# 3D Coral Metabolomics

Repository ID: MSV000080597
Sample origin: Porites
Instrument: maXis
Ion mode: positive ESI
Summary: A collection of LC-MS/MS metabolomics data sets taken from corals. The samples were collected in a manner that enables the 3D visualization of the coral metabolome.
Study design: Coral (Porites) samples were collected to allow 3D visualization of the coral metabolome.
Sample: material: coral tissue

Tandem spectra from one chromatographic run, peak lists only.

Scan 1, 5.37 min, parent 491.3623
95.046,45; 103.024,40; 105.052,41; 107.072,44; 136.120,45; 138.104,53; 147.073,42; 174.125,47; 201.121,43; 249.192,225; 263.204,42; 313.229,62; 315.954,41; 332.298,87; 339.239,85; 355.271,999; 356.274,378; 357.273,51; 357.302,41; 365.130,41; 491.361,185

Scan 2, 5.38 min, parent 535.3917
80.934,116; 130.104,150; 133.094,137; 135.106,139; 147.107,150; 155.145,123; 173.077,139; 189.190,121; 197.116,137; 238.932,132; 248.806,143; 249.191,346; 259.969,125; 261.192,152; 262.907,130; 273.194,291; 278.875,116; 288.214,121; 293.138,114; 301.129,125; 312.761,132; 315.239,999; 316.244,307; 320.123,175; 328.767,118; 355.272,432; 355.320,132; 356.284,316; 361.772,121; 379.083,134; 385.824,118; 413.055,173; 427.242,143; 459.854,121; 533.374,216; 535.385,574

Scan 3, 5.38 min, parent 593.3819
80.932,130; 125.021,110; 171.092,128; 180.897,123; 184.060,114; 190.058,116; 199.081,112; 227.126,132; 229.109,123; 250.084,161; 252.182,96; 264.773,128; 279.988,114; 292.281,193; 294.275,264; 295.284,112; 296.021,116; 296.291,999; 297.289,258; 298.311,128; 305.141,119; 311.160,110; 326.917,107; 330.217,105; 355.272,123; 369.183,101; 384.018,99; 387.204,116; 398.912,141; 418.206,128; 419.251,103; 447.142,121; 461.176,103; 504.960,107; 527.177,103; 545.062,123

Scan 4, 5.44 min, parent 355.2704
81.070,153; 101.045,103; 107.078,114; 113.047,101; 134.082,112; 138.118,103; 139.117,118; 141.079,111; 142.108,100; 143.077,100; 146.096,107; 147.107,101; 160.081,116; 167.109,94; 172.204,109; 188.925,127; 198.850,127; 201.119,98; 202.133,138; 229.130,100; 235.121,100; 235.173,103; 239.103,111; 249.191,439; 250.194,269; 251.188,103; 263.212,146; 273.194,131; 275.311,127; 293.128,107; 296.284,101; 302.745,105; 317.206,120; 341.258,147; 342.249,101; 355.273,999

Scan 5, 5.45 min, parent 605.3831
114.079,113; 135.108,137; 136.054,117; 137.068,126; 147.102,95; 159.069,89; 231.163,107; 250.089,191; 251.226,124; 252.100,89; 257.073,87; 271.980,126; 274.003,87; 294.058,82; 308.290,999; 309.296,352; 331.121,82; 338.102,124; 355.264,87; 362.839,89; 366.989,82; 376.911,87; 377.181,85; 379.021,100; 421.023,78; 436.906,95; 440.766,82; 452.132,106; 477.158,89; 512.766,95; 513.149,85; 527.057,93; 547.259,80; 551.102,82; 569.267,78; 588.507,78

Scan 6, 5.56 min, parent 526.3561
91.999,153; 109.090,131; 113.075,170; 126.079,172; 138.132,105; 145.089,108; 157.122,167; 166.121,143; 181.140,112; 196.163,115; 208.164,239; 221.184,134; 224.020,127; 251.217,158; 256.866,110; 258.858,105; 279.297,136; 320.166,124; 332.292,999; 332.352,127; 333.300,313; 334.311,141; 335.749,112; 338.059,110; 342.860,112; 355.264,122; 356.971,110; 364.722,122; 384.733,136; 403.176,129; 415.045,124; 454.804,134; 484.315,115; 500.761,196; 503.273,129; 522.918,148

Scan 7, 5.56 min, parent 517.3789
82.931,127; 100.932,106; 117.061,92; 135.111,87; 149.057,145; 169.158,100; 173.127,87; 174.122,81; 181.130,105; 186.070,79; 214.955,77; 233.096,87; 247.160,89; 249.193,234; 250.196,200; 251.198,85; 264.211,77; 275.985,82; 296.812,95; 298.998,82; 306.761,106; 312.213,105; 313.243,85; 338.783,114; 342.875,95; 347.188,113; 355.271,999; 355.323,85; 356.277,453; 372.989,97; 394.980,85; 429.217,82; 445.038,93; 464.182,95; 515.224,84; 517.382,438

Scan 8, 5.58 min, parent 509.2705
109.050,96; 185.035,58; 201.001,66; 201.125,69; 205.188,67; 220.889,71; 221.042,69; 225.122,72; 239.073,95; 249.964,114; 250.918,74; 252.030,66; 253.130,69; 275.935,69; 277.132,96; 303.182,83; 315.149,87; 333.251,67; 337.100,106; 340.857,71; 355.268,58; 372.739,119; 375.762,88; 385.044,80; 414.733,56; 420.709,67; 427.357,59; 438.204,56; 438.320,83; 451.097,103; 462.047,88; 471.142,58; 485.041,58; 504.456,87; 507.259,75; 509.271,999

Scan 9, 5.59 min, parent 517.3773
67.983,65; 104.096,66; 118.959,56; 120.076,70; 121.043,77; 133.051,70; 159.077,56; 161.935,59; 190.911,62; 240.973,70; 248.994,69; 249.195,198; 254.143,59; 263.210,57; 273.189,55; 289.227,59; 293.288,79; 296.867,65; 300.922,65; 306.761,64; 341.007,71; 341.125,72; 354.766,55; 355.270,999; 356.164,75; 356.275,249; 358.358,55; 359.420,57; 373.162,92; 422.036,66; 424.743,60; 447.289,61; 459.176,81; 461.236,66; 478.114,72; 517.379,254

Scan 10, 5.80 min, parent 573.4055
120.078,104; 164.913,95; 183.109,118; 213.105,102; 215.083,104; 231.057,89; 249.193,292; 250.195,146; 250.228,124; 261.082,110; 268.197,85; 271.944,104; 273.191,89; 293.056,100; 294.259,83; 310.995,91; 322.803,124; 326.801,108; 326.988,89; 335.217,91; 337.101,185; 351.147,97; 355.273,999; 356.281,93; 372.885,122; 386.894,142; 397.091,120; 399.245,89; 414.858,83; 427.048,97; 479.183,144; 490.172,93; 517.079,87; 529.433,120; 556.983,91; 573.405,250

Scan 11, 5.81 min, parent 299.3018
104.043,72; 105.055,91; 109.052,91; 133.087,64; 134.093,81; 136.057,89; 137.119,72; 147.105,83; 148.965,103; 149.154,63; 155.080,80; 167.093,54; 167.152,75; 172.076,81; 175.044,94; 177.078,51; 198.859,74; 207.072,66; 216.087,80; 223.187,117; 233.056,46; 236.018,89; 253.161,75; 280.228,83; 282.274,999; 282.311,80; 282.970,46; 283.278,368; 283.692,61; 284.286,80; 286.297,69; 294.975,69

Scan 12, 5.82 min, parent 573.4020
116.139,110; 123.026,120; 165.153,124; 234.862,95; 249.094,90; 249.193,207; 250.197,104; 274.912,120; 289.176,162; 307.182,140; 316.827,149; 316.873,92; 324.215,97; 337.098,95; 338.128,99; 355.118,110; 355.272,999; 356.276,246; 356.323,106; 356.989,101; 357.274,117; 358.196,110; 361.235,106; 370.145,104; 376.024,120; 376.961,99; 398.912,117; 407.181,101; 409.012,95; 428.685,95; 440.962,124; 474.210,92; 477.488,101; 499.338,101; 528.711,106; 573.401,327
